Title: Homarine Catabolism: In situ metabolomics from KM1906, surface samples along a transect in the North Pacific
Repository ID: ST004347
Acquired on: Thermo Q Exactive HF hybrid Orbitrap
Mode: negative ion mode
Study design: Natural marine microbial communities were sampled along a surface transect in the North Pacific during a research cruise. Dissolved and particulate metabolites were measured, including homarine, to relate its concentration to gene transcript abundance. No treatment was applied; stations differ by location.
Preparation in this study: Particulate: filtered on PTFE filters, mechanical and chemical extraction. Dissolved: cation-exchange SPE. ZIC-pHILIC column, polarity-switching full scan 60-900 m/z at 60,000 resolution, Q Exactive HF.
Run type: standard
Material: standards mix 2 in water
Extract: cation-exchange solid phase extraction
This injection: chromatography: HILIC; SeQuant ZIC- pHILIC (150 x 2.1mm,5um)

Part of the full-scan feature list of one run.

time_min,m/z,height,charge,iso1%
9.79,220.083,7.6e4,-,-
9.79,123.953,5.3e4,-,-
9.81,61.018,3.3e5,-,-
9.81,322.115,3.1e5,-,-
9.81,211.911,3.0e5,-,-
9.81,477.080,1.1e5,-,-
9.81,95.024,5.7e4,-,-
9.82,423.162,2.6e5,-,-
9.82,486.158,2.0e5,-,-
9.82,227.546,1.0e5,-,-
9.82,524.129,8.9e4,-,-
9.82,136.051,7.3e4,-,-
9.82,83.013,4.5e4,-,-
9.84,107.035,3.5e5,-,-
9.84,83.024,2.3e5,-,-
9.84,92.024,1.1e5,-,-
9.84,148.051,1.0e5,-,-
9.84,105.045,8.3e4,-,-
9.84,82.040,7.1e4,-,-
9.84,369.104,5.3e4,-,-
9.85,341.109,1.4e5,-,-
9.85,157.011,9.3e4,-,-
9.85,806.131,9.2e4,-,-
9.85,68.024,6.6e4,-,-
9.85,457.103,6.1e4,-,-
9.85,74.024,5.7e4,-,-
9.85,249.970,5.6e4,-,-
9.88,79.956,9.3e4,-,-
9.88,283.629,7.8e4,-,-
9.88,93.020,4.7e4,-,-
9.90,155.017,7.6e4,-,-
9.90,195.051,3.7e4,-,-
9.91,212.132,1.6e5,-,-
9.91,227.013,1.1e5,-,-
9.91,215.092,1.0e5,-,-
9.91,112.998,7.6e4,-,-
9.91,113.060,6.7e4,-,-
9.93,107.035,3.5e5,-,-
9.93,327.983,2.7e5,-,-
9.93,215.992,9.3e4,-,-
9.94,216.124,2.5e5,-,-
9.94,170.996,4.5e4,-,-
9.96,507.193,9.5e4,-,-
9.96,295.049,7.7e4,-,-
9.97,316.089,2.3e5,-,-
9.97,373.027,1.1e5,-,-
9.97,405.961,9.2e4,-,-
9.99,297.057,1.0e5,-,-
10.00,95.975,1.6e5,-,-
10.00,260.114,1.3e5,-,-
10.00,289.070,9.3e4,-,-
10.00,61.027,6.8e4,-,-
10.00,215.082,6.4e4,-,-
10.02,102.027,2.0e5,-,-
10.02,157.050,1.6e5,-,-
10.02,129.055,6.2e4,-,-
10.03,109.039,2.9e5,-,-
10.03,145.051,1.9e5,-,-
10.03,163.062,1.2e5,-,-
10.03,241.069,1.1e5,-,-
10.03,136.051,1.0e5,-,-
10.03,92.024,9.8e4,-,-
10.03,148.051,9.4e4,-,-
10.03,114.933,7.8e4,-,-
10.03,159.066,6.2e4,-,-
10.03,150.067,5.4e4,-,-
10.05,123.055,8.8e4,-,-
10.06,107.035,3.4e5,-,-
10.06,61.002,1.6e5,-,-
10.06,227.057,8.8e4,-,-
10.06,161.045,6.4e4,-,-
10.06,61.037,5.6e4,-,-
10.08,74.992,5.7e4,-,-
10.08,88.003,5.7e4,-,-
10.09,112.984,9.1e4,-,-
10.11,115.003,1.9e5,-,-
10.11,284.075,1.7e5,-,-
10.12,234.921,8.7e4,-,-
10.15,174.954,3.1e5,-,-
10.15,204.913,8.3e4,-,-
10.15,124.045,4.3e4,-,-
10.17,306.057,9.4e4,-,-
10.17,184.967,8.5e4,-,-
10.17,313.931,8.0e4,-,-
10.18,228.932,3.0e5,-,-
10.18,156.954,1.6e5,-,-
10.18,176.928,7.2e4,-,-
10.20,115.003,2.2e5,-,-
10.20,310.902,1.7e5,-,-
10.20,292.891,1.3e5,-,-
10.20,155.946,1.2e5,-,-
10.20,300.904,1.1e5,-,-
10.20,167.057,6.1e4,-,-
10.21,134.972,2.3e5,-,-
10.21,174.961,7.7e4,-,-
10.21,195.939,7.0e4,-,-
10.23,180.958,6.5e4,-,-
10.25,234.932,2.2e5,-,-
10.25,156.943,2.1e5,-,-
10.25,88.039,1.5e5,-,-
